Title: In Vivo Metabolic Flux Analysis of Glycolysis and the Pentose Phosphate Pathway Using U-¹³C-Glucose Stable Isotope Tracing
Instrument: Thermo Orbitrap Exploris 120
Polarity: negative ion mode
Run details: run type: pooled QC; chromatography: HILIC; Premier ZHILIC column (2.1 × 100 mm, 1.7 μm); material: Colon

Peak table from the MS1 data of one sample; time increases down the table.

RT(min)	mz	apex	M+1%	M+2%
5.09	651.1437	1.9e5	-	-
5.09	850.2241	1.7e5	-	-
5.09	466.0146	1.7e5	-	-
5.09	272.8831	1.3e5	-	-
5.10	712.2887	2.9e5	-	-
5.10	136.8917	2.3e5	-	-
5.10	350.0402	2.0e5	-	-
5.10	450.0407	1.4e5	-	-
5.11	71.0138	7.2e5	-	-
5.11	830.0998	4.0e5	-	-
5.11	1031.1465	2.5e5	-	-
5.11	228.9446	2.0e5	-	-
5.11	692.1116	2.0e5	-	-
5.11	117.9287	1.4e5	-	-
5.11	304.0786	4.2e5	-	-
5.11	124.0073	3.2e5	-	-
5.11	991.1667	3.1e5	40	-
5.11	480.0301	2.9e5	-	-
5.11	432.5762	2.2e5	-	-
5.11	384.9714	2.2e5	-	-
5.12	969.1848	1.1e6	39	21
5.12	1009.1646	8.6e5	37	-
5.12	562.0354	4.7e5	21	-
5.12	684.0836	4.3e5	-	-
5.12	578.0086	3.7e5	-	-
5.12	270.8772	3.5e5	-	-
5.12	335.0751	3.0e5	-	-
5.12	760.0774	2.7e5	-	-
5.12	232.0828	2.7e5	-	-
5.12	344.9683	2.3e5	-	-
5.12	744.1049	2.2e5	-	-
5.14	190.9515	1.3e6	-	-
5.14	197.8949	1.2e6	14	-
5.14	93.0206	1.1e6	-	-
5.14	376.9264	1.0e6	-	-
5.14	222.9778	6.4e5	-	-
5.14	194.9003	5.1e5	-	-
5.14	382.8698	5.1e5	-	-
5.14	198.8932	3.4e5	-	-
5.14	265.9332	2.6e5	-	-
